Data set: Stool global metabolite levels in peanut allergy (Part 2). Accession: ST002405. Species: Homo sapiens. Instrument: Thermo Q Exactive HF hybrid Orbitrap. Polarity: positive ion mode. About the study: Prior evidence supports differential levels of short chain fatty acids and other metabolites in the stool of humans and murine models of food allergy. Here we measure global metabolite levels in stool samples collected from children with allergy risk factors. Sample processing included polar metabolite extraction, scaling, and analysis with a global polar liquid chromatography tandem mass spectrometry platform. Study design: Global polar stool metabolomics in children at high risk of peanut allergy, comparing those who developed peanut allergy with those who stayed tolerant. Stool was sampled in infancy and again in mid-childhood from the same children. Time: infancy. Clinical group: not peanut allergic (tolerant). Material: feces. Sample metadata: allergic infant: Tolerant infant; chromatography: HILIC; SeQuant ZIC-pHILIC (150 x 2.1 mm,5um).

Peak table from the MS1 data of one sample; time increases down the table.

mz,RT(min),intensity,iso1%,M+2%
295.1166,6.10,6.5e4,-,-
226.0717,6.10,6.4e4,-,-
294.0416,6.12,3.3e5,12,-
220.0585,6.12,2.8e5,-,-
152.1286,6.12,2.6e5,-,-
216.1597,6.12,1.9e5,-,-
263.0749,6.12,1.5e5,-,-
294.2555,6.12,1.3e5,24,-
134.0275,6.12,1.1e5,-,-
189.0272,6.12,9.9e4,-,-
229.1187,6.12,8.8e4,-,-
180.0870,6.12,6.3e4,-,-
294.0392,6.15,2.3e5,17,-
213.0874,6.15,1.3e5,-,-
218.1029,6.15,1.1e5,-,-
70.0659,6.15,7.8e4,-,-
154.0504,6.17,2.6e5,-,-
289.1405,6.17,2.4e5,-,-
81.0454,6.17,2.0e5,-,-
115.0507,6.17,1.4e5,-,-
294.2526,6.17,1.4e5,23,-
151.0620,6.17,1.0e5,-,-
226.1063,6.17,6.8e4,-,-
251.1069,6.17,6.8e4,-,-
144.0771,6.19,2.8e5,-,-
289.1380,6.19,2.6e5,17,-
204.0874,6.19,1.2e5,-,-
226.0527,6.19,1.1e5,-,-
208.0431,6.19,1.0e5,-,-
314.2057,6.19,9.1e4,-,-
140.0711,6.19,7.4e4,-,-
114.0556,6.19,7.3e4,-,-
212.1130,6.19,6.8e4,-,-
189.0737,6.21,4.5e5,-,-
161.1006,6.21,2.3e5,-,-
124.0398,6.21,1.6e5,-,-
132.0659,6.21,7.5e4,-,-
286.1749,6.21,7.4e4,-,-
303.0698,6.23,3.8e5,10,-
186.0767,6.23,1.8e5,-,-
218.1031,6.23,1.2e5,-,-
226.0539,6.23,1.1e5,-,-
202.2280,6.23,9.3e4,-,-
217.0696,6.23,7.1e4,-,-
122.0716,6.23,6.9e4,-,-
273.0628,6.25,4.8e5,10,-
252.2423,6.25,1.2e5,-,-
460.2369,6.25,1.0e5,-,-
136.0619,6.25,6.9e4,-,-
246.1149,6.25,6.9e4,-,-
134.0276,6.25,6.9e4,-,-
158.1176,6.25,6.8e4,-,-
303.0672,6.27,3.2e5,12,-
146.9808,6.27,1.6e5,-,-
144.0773,6.27,1.2e5,-,-
125.0713,6.27,8.8e4,-,-
264.0806,6.27,8.6e4,-,-
126.0554,6.27,8.1e4,-,-
460.2410,6.27,8.0e4,-,-
247.1675,6.27,7.4e4,-,-
243.1025,6.29,4.3e5,16,-
184.0721,6.29,3.2e5,-,-
192.0659,6.29,2.8e5,13,-
247.1101,6.29,2.0e5,-,-
184.1188,6.29,1.6e5,-,-
234.0781,6.29,1.4e5,-,-
208.0434,6.29,8.7e4,-,-
348.1895,6.29,8.3e4,-,-
329.0066,6.29,7.0e4,-,-
241.1166,6.29,6.7e4,-,-
214.1078,6.29,6.5e4,-,-
220.0593,6.31,4.8e5,9,-
200.0921,6.31,4.0e5,-,-
287.0553,6.31,1.7e5,-,-
132.1024,6.31,1.5e5,-,-
184.1184,6.31,1.5e5,-,-
287.0526,6.31,1.4e5,-,-
282.1413,6.31,8.2e4,-,-
246.1225,6.31,8.0e4,-,-
167.0063,6.31,7.0e4,-,-
164.0673,6.31,6.8e4,-,-
348.1936,6.31,6.5e4,-,-
288.1218,6.34,4.5e5,24,-
220.1758,6.34,4.2e5,12,-
217.1190,6.34,3.9e5,14,-
223.1076,6.34,3.0e5,-,-
189.0275,6.34,2.1e5,-,-
229.0975,6.34,2.1e5,-,-
90.0556,6.34,2.1e5,-,-
190.1271,6.34,1.9e5,-,-
146.0605,6.34,1.1e5,-,-
226.2281,6.34,1.1e5,-,-
117.0552,6.34,1.0e5,-,-
194.1013,6.34,1.0e5,-,-
254.1247,6.34,9.9e4,-,-
177.0682,6.34,9.7e4,-,-
261.1627,6.34,8.7e4,-,-
289.1259,6.34,8.5e4,-,-
217.0683,6.34,8.5e4,-,-
207.1597,6.34,6.8e4,-,-
